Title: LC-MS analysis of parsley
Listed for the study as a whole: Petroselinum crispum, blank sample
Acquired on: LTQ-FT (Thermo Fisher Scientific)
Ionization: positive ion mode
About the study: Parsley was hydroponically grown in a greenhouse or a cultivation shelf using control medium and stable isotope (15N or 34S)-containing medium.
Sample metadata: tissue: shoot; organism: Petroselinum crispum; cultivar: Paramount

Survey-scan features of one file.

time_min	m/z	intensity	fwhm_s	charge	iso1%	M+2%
57.05	395.0807	3.8e4	28	1	42	-
57.05	415.1119	2.9e4	22	-	-	-
57.09	597.1017	6.7e4	41	1	35	-
57.09	480.4593	3.9e4	38	-	-	-
57.09	953.1917	3.6e4	26	1	54	-
57.09	442.0163	2.6e4	18	-	-	-
57.09	705.1832	2.5e4	26	-	-	-
57.09	1134.1942	2.4e4	30	1	72	-
57.09	1004.5671	2.2e4	12	-	-	-
57.12	643.1515	5.5e4	32	-	-	-
57.12	650.0062	5.3e4	16	-	-	-
57.12	581.5897	5.1e4	23	-	-	-
57.12	526.2025	4.8e4	25	-	-	-
57.12	690.6300	3.6e4	10	-	-	-
57.12	578.1177	2.8e4	12	-	-	-
57.16	581.5826	5.5e4	14	-	-	-
57.16	526.1957	5.0e4	16	-	-	-
57.16	736.6696	4.0e4	10	-	-	-
57.16	480.4417	3.7e4	13	-	-	-
57.19	865.1750	3.8e4	16	2	69	-
57.19	486.3279	2.3e4	18	-	-	-
57.23	578.1191	2.7e4	12	2	76	-
57.23	635.2654	2.4e4	19	1	45	-
57.26	586.1051	3.4e4	16	2	76	-
57.26	650.0299	2.7e4	14	-	-	-
57.33	721.1986	6.5e4	16	1	25	10
57.33	654.0913	2.3e4	29	-	-	-
57.47	1048.3094	2.4e4	26	-	-	-
57.50	751.2082	2.2e4	17	1	29	-
57.54	309.0968	4.8e4	22	1	16	-
57.54	530.3535	2.7e4	18	1	28	-
57.61	1191.2830	6.7e4	20	1	61	21
57.69	803.2176	5.4e4	22	1	45	15
57.87	574.3797	3.5e4	17	1	33	-
57.90	857.2494	4.5e4	20	1	43	15
57.90	733.1972	3.4e4	17	1	34	-
57.98	651.1551	9.3e4	385	1	30	7
58.09	835.2655	4.9e4	17	1	43	15
58.12	618.4055	4.1e4	17	1	34	-
58.16	605.2537	6.6e4	17	1	37	9
58.20	183.0860	3.9e4	143	-	-	-
58.27	617.1865	4.4e4	81	1	30	-
58.34	819.2704	3.5e4	17	1	45	11
58.37	662.4320	3.4e4	17	1	32	-
58.41	650.4318	2.4e4	17	1	30	-
58.48	470.2316	7.9e4	11	2	44	-
58.51	493.2382	1.1e5	15	1	26	4
58.51	309.0967	9.8e4	21	1	15	-
58.55	962.3076	2.6e4	15	1	48	12
58.55	694.4584	2.5e4	22	1	38	-
58.58	420.2227	3.6e4	20	1	26	-
58.58	473.1440	2.9e4	23	1	31	-
58.66	667.2905	4.2e4	15	1	43	-
58.73	738.4849	2.8e4	20	1	33	-
58.80	859.2654	3.9e4	15	1	50	12
58.80	831.2336	2.5e4	15	1	42	-
58.84	400.2721	2.6e4	17	2	40	-
58.87	782.5109	2.2e4	17	1	38	-
58.98	771.2125	2.7e4	24	1	35	-
58.98	679.2806	2.6e4	15	1	38	20
59.02	422.2852	3.1e4	18	2	31	-
59.13	444.2984	3.3e4	18	2	37	-
59.20	634.2127	1.1e5	22	1	32	6
59.20	617.1862	5.3e4	24	1	33	6
59.20	471.1494	3.0e4	20	1	24	-
59.24	453.1390	4.5e4	22	1	20	-
59.28	801.2228	1.1e5	15	1	40	11
59.28	183.0863	3.8e4	134	-	-	-
59.28	781.1972	3.5e4	15	1	41	12
59.28	466.3115	3.2e4	18	2	47	-
59.28	952.3600	2.8e4	15	1	49	16
59.38	488.3246	2.8e4	18	2	38	-
59.42	735.2125	1.1e5	20	1	32	9
59.46	859.2652	2.2e4	22	1	50	13
59.49	510.3376	2.3e4	15	2	34	-
59.57	765.2234	2.4e4	18	1	37	-
59.76	983.3176	7.1e4	18	1	48	20
59.79	395.0971	7.9e4	28	1	16	-
59.83	1134.3082	3.6e4	96	1	65	26
59.83	413.1076	2.8e4	26	1	25	-
59.83	436.1237	2.8e4	24	1	30	-
59.86	1117.2826	3.7e4	91	-	-	-
60.04	309.1331	3.7e4	25	1	20	-
60.42	1048.3076	2.5e4	80	1	65	22
60.46	703.1866	3.2e4	42	1	39	12
60.60	649.2794	8.4e4	18	1	35	7
60.79	953.2347	3.2e4	31	1	48	16
61.09	867.2329	2.6e4	34	1	49	13
61.16	653.1497	3.1e4	16	1	31	-
61.39	953.2343	2.5e4	27	-	-	-
61.87	828.4217	4.0e4	14	1	38	10
62.57	1117.5173	2.5e4	17	1	60	21
63.17	183.0864	3.7e4	15	-	-	-
63.38	1037.5015	6.9e4	25	1	51	16
63.42	271.0600	2.8e4	27	1	18	-
63.58	317.2814	2.6e4	12	1	19	-
63.90	183.0863	3.7e4	227	-	-	-
64.16	915.4428	2.4e4	16	1	48	12
64.19	928.4606	2.6e4	16	-	-	-
64.27	1007.4896	6.9e4	34	1	51	17
